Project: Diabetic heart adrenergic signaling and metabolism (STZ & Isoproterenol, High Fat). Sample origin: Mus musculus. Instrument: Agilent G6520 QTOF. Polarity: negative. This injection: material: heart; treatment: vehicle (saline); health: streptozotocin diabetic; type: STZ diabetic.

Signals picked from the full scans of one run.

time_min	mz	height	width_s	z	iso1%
2.34	681.492	2.0e4	15	-	-
2.34	640.518	1.0e4	8	-	-
2.34	642.531	9.3e3	10	1	47
2.34	641.530	5.3e3	13	-	-
2.34	116.921	4.9e3	14	-	-
2.36	119.028	1.7e4	37	1	8
2.36	313.079	8.7e3	17	-	-
2.36	211.068	5.3e3	8	1	15
2.37	264.147	5.5e4	5	1	19
2.37	315.081	6.7e3	5	-	-
2.39	530.280	8.2e4	10	1	27
2.39	277.107	7.2e3	6	-	-
2.39	1097.602	6.8e3	8	1	56
2.39	1169.598	6.3e3	4	-	-
2.39	514.284	6.0e3	8	-	-
2.39	592.842	5.5e3	5	-	-
2.41	552.287	4.6e4	7	1	35
2.41	121.033	2.4e4	5	1	9
2.41	528.287	1.0e4	7	1	31
2.41	327.217	7.7e3	7	1	26
2.41	1121.631	7.5e3	6	1	58
2.41	1125.629	6.8e3	8	1	62
2.41	303.218	5.3e3	5	-	-
2.42	626.321	2.9e5	5	1	34
2.42	578.321	1.2e5	5	1	30
2.42	295.213	4.6e4	6	1	22
2.42	481.217	2.4e4	6	1	26
2.42	297.228	2.0e4	6	1	21
2.42	504.288	1.9e4	7	1	30
2.42	433.217	1.7e4	7	1	25
2.42	498.322	1.6e4	6	1	32
2.42	598.292	1.5e4	5	1	33
2.42	538.329	1.2e4	6	-	-
2.42	277.203	9.4e3	5	-	-
2.42	500.337	8.1e3	5	1	28
2.42	513.206	7.0e3	6	-	-
2.42	506.302	6.9e3	8	-	-
2.42	457.216	5.3e3	7	1	33
2.42	976.536	4.9e3	6	1	61
2.42	507.231	4.8e3	6	-	-
2.44	582.354	2.9e5	7	1	30
2.44	554.322	2.8e5	6	1	29
2.44	480.289	4.9e4	7	1	29
2.44	435.233	1.6e4	8	1	29
2.44	568.338	1.0e4	7	-	-
2.44	540.318	7.8e3	6	-	-
2.44	1077.658	7.4e3	6	1	61
2.44	793.530	6.2e3	29	-	-
2.44	152.986	5.4e3	9	-	-
2.44	459.230	5.3e3	9	-	-
2.44	606.320	5.2e3	6	1	36
2.44	269.199	4.8e3	5	1	19
2.46	556.304	8.5e4	7	1	28
2.46	584.338	8.1e4	8	1	29
2.46	508.319	4.7e4	8	1	26
2.46	437.248	4.6e4	9	1	24
2.46	409.217	4.0e4	8	1	22
2.46	463.263	1.1e4	9	-	-
2.46	494.304	1.0e4	8	1	36
2.46	267.183	1.0e4	7	1	20
2.46	932.564	9.2e3	7	1	48
2.46	533.280	7.5e3	11	-	-
2.46	464.274	6.9e3	7	1	29
2.46	904.534	4.7e3	8	1	48
2.47	558.310	8.5e4	12	1	28
2.47	522.334	9.4e3	9	1	36
2.47	1053.626	6.5e3	7	1	61
2.47	241.168	5.7e3	8	1	21
2.47	960.592	5.3e3	7	1	56
2.49	239.152	7.1e3	7	-	-
2.52	111.012	2.8e4	15	1	6
2.64	498.909	1.6e4	6	1	11
2.76	489.257	7.5e3	8	1	36
2.77	302.051	1.2e4	33	1	17
2.77	281.022	1.2e4	29	-	-
2.79	979.982	1.2e5	92	-	-
2.82	279.025	3.3e4	29	1	13
2.82	243.049	2.2e4	28	1	13
2.87	582.213	1.9e4	13	1	29
2.91	524.257	4.9e5	11	1	29
2.91	327.217	1.6e4	12	1	30
2.91	1049.525	1.1e4	9	1	61
2.91	409.259	9.8e3	13	1	34
2.91	473.263	7.4e3	10	1	39
2.92	421.208	2.1e5	7	1	22
2.92	395.244	9.8e3	14	1	28
2.92	423.267	9.3e3	13	1	28
2.92	266.076	6.3e3	28	1	17
2.94	460.264	1.2e4	12	1	28
2.94	326.095	9.2e3	31	1	17
2.95	500.257	7.7e4	12	1	28
2.95	134.039	2.6e4	46	-	-
2.95	121.022	5.6e3	10	-	-
2.99	462.279	3.5e4	13	1	25
2.99	381.227	7.0e3	14	-	-
2.99	207.058	5.6e3	89	-	-
3.00	368.960	3.3e4	8	1	8
3.00	412.949	5.0e3	9	-	-
3.02	476.258	4.7e4	12	1	27
3.02	436.264	3.7e4	13	1	28
